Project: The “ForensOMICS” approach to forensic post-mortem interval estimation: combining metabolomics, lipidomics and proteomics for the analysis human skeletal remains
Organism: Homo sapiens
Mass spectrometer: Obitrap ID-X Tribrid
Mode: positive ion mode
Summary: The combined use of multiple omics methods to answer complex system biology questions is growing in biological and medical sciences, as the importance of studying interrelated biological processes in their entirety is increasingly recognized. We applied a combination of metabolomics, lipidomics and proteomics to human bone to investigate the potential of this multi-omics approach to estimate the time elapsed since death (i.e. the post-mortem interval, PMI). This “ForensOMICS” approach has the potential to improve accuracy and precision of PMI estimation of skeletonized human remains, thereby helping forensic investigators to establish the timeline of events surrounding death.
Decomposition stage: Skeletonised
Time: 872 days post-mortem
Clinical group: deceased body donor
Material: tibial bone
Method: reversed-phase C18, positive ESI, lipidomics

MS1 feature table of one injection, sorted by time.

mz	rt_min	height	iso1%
1021.883	10.12	1.9e6	-
923.639	10.12	1.8e6	-
607.430	10.12	1.6e6	-
888.112	10.12	1.5e6	-
753.973	10.12	1.1e6	-
931.636	10.12	1.1e6	78
779.049	10.12	1.0e6	-
621.895	10.12	8.8e5	-
534.387	10.12	7.4e5	-
601.470	10.12	7.0e5	-
683.500	10.12	6.6e5	-
1035.862	10.12	6.4e5	-
817.692	10.13	1.5e6	53
624.629	10.14	6.9e5	-
523.001	10.14	6.7e5	-
893.719	10.17	2.9e6	-
850.712	10.17	1.5e6	-
876.727	10.17	1.3e6	-
910.124	10.17	1.3e6	-
812.697	10.17	1.1e6	50
1082.804	10.17	1.1e6	-
824.697	10.17	1.0e6	-
990.837	10.17	7.1e5	-
1022.885	10.17	6.6e5	-
979.837	10.17	6.4e5	-
987.840	10.17	6.4e5	-
745.587	10.17	5.9e5	-
1012.192	10.17	5.7e5	-
957.793	10.18	2.8e6	-
548.394	10.18	2.1e6	-
666.131	10.18	1.0e6	-
510.034	10.18	6.7e5	-
919.734	10.19	1.7e6	-
954.830	10.19	9.4e5	-
581.703	10.19	7.6e5	-
554.060	10.20	8.3e5	-
776.573	10.20	8.1e5	-
537.677	10.20	7.5e5	96
946.806	10.21	2.6e6	-
618.619	10.21	2.4e6	47
897.713	10.21	8.1e5	59
620.633	10.21	7.9e5	-
598.086	10.21	7.6e5	-
838.710	10.21	7.1e5	82
866.693	10.21	5.8e5	-
658.611	10.22	8.8e5	-
552.352	10.22	6.9e5	-
923.729	10.22	6.7e5	80
760.645	10.22	6.1e5	-
859.700	10.23	1.4e6	-
647.459	10.23	9.2e5	39
578.079	10.24	1.9e6	-
947.810	10.24	1.5e6	-
891.704	10.24	1.5e6	49
850.750	10.24	1.2e6	47
968.809	10.24	1.1e6	46
552.686	10.24	9.8e5	-
980.848	10.24	9.4e5	-
557.445	10.24	9.3e5	-
982.277	10.24	7.6e5	-
980.278	10.24	7.4e5	-
917.719	10.24	7.0e5	-
996.843	10.24	6.0e5	-
876.765	10.25	2.4e6	59
927.804	10.25	1.5e6	37
966.795	10.25	1.4e6	-
955.775	10.25	8.7e5	-
607.764	10.25	8.4e5	-
612.427	10.25	6.3e5	-
563.738	10.27	9.1e5	-
1006.825	10.27	6.8e5	-
483.879	10.28	6.8e5	-
840.757	10.28	5.8e5	-
926.800	10.29	2.7e6	-
703.539	10.29	8.6e5	-
983.808	10.29	8.5e5	-
672.490	10.29	5.6e5	-
902.781	10.30	1.5e6	-
884.780	10.30	1.4e6	-
865.689	10.30	1.3e6	-
524.709	10.30	1.0e6	-
651.791	10.30	7.2e5	-
665.797	10.30	7.0e5	-
509.699	10.30	6.2e5	-
469.362	10.30	6.0e5	-
538.011	10.30	5.8e5	-
1012.867	10.30	5.7e5	-
519.378	10.31	1.0e6	-
523.001	10.31	8.5e5	63
722.630	10.31	8.3e5	-
478.976	10.31	6.8e5	-
363.311	10.31	5.6e5	-
637.115	10.32	7.1e5	-
1015.815	10.32	6.1e5	87
567.028	10.33	7.3e5	-
1010.858	10.34	1.8e6	-
615.488	10.34	1.3e6	-
568.401	10.34	1.1e6	-
881.117	10.34	9.1e5	-
801.062	10.34	9.1e5	-
568.478	10.34	8.7e5	-
583.410	10.34	8.0e5	-
967.799	10.34	7.7e5	-
776.573	10.34	7.5e5	-
823.076	10.34	7.4e5	-
944.788	10.34	7.4e5	-
1011.690	10.34	7.0e5	-
685.566	10.34	6.0e5	-
903.784	10.35	1.0e6	-
850.710	10.35	6.9e5	60
939.838	10.35	6.1e5	-
666.467	10.35	6.0e5	-
990.179	10.37	1.1e6	-
757.036	10.37	1.0e6	-
866.599	10.37	9.5e5	-
628.463	10.37	6.9e5	-
902.127	10.37	2.4e6	71
923.638	10.37	1.8e6	89
945.652	10.37	1.6e6	66
709.947	10.37	1.1e6	-
469.393	10.37	6.5e5	-
731.459	10.38	1.7e6	-
815.078	10.38	1.4e6	-
621.895	10.38	8.4e5	-
513.419	10.38	8.1e5	-
910.627	10.38	7.3e5	-
538.011	10.38	7.1e5	-
598.086	10.38	6.5e5	-
967.839	10.38	6.4e5	-
953.720	10.39	6.8e5	-
953.648	10.39	6.2e5	-
727.527	10.39	5.7e5	-
1011.862	10.40	1.5e6	-
907.885	10.40	1.0e6	-
927.707	10.40	9.1e5	75
698.609	10.40	7.9e5	-
977.849	10.40	7.0e5	-
380.338	10.40	5.8e5	-
510.034	10.41	6.4e5	-
760.645	10.41	6.3e5	-
680.598	10.41	6.1e5	-
844.586	10.41	1.4e6	-
993.852	10.41	6.5e5	-
552.352	10.41	6.4e5	-
932.680	10.42	1.2e6	-
954.150	10.42	7.0e5	-
979.717	10.42	6.7e5	-
753.472	10.43	1.9e6	71
841.524	10.43	1.2e6	93
1012.191	10.43	7.8e5	-
439.383	10.43	7.7e5	-
552.483	10.43	7.6e5	-
496.385	10.43	6.2e5	-
523.473	10.43	6.0e5	-
924.140	10.44	2.1e6	-
775.485	10.44	1.4e6	-
819.510	10.44	1.4e6	111
790.589	10.44	1.3e6	-
974.836	10.44	1.2e6	76
690.997	10.44	1.1e6	-
909.622	10.44	1.1e6	-
888.613	10.44	8.8e5	-
846.755	10.44	7.4e5	-
709.446	10.45	2.2e6	-
911.808	10.45	2.2e6	-
665.420	10.45	1.9e6	54
946.153	10.45	1.8e6	-
621.393	10.45	1.8e6	-
700.599	10.45	1.7e6	-
906.881	10.45	1.6e6	-
687.934	10.45	1.3e6	-
643.908	10.45	1.2e6	-
989.677	10.45	1.2e6	-
834.614	10.45	1.1e6	-
863.537	10.45	1.1e6	-
684.614	10.45	1.0e6	52
656.531	10.45	9.8e5	-
573.488	10.45	9.6e5	-
903.129	10.45	9.3e5	-
1038.778	10.45	8.3e5	-
950.725	10.45	8.1e5	-
645.497	10.45	7.8e5	-
798.500	10.45	7.0e5	-
509.699	10.45	6.8e5	-
908.064	10.45	6.4e5	-
910.125	10.47	1.1e6	-
672.627	10.47	1.1e6	-
534.388	10.47	7.2e5	-
814.712	10.47	6.9e5	-
1000.824	10.47	6.6e5	-
699.596	10.48	2.6e6	-
577.519	10.48	6.0e5	-
363.311	10.49	5.6e5	-
634.648	10.49	1.9e6	54
1140.818	10.50	2.7e6	-
1125.827	10.50	2.6e6	47
868.758	10.50	2.3e6	45
1184.844	10.50	2.1e6	74
887.610	10.50	1.8e6	-
1053.769	10.50	1.6e6	-
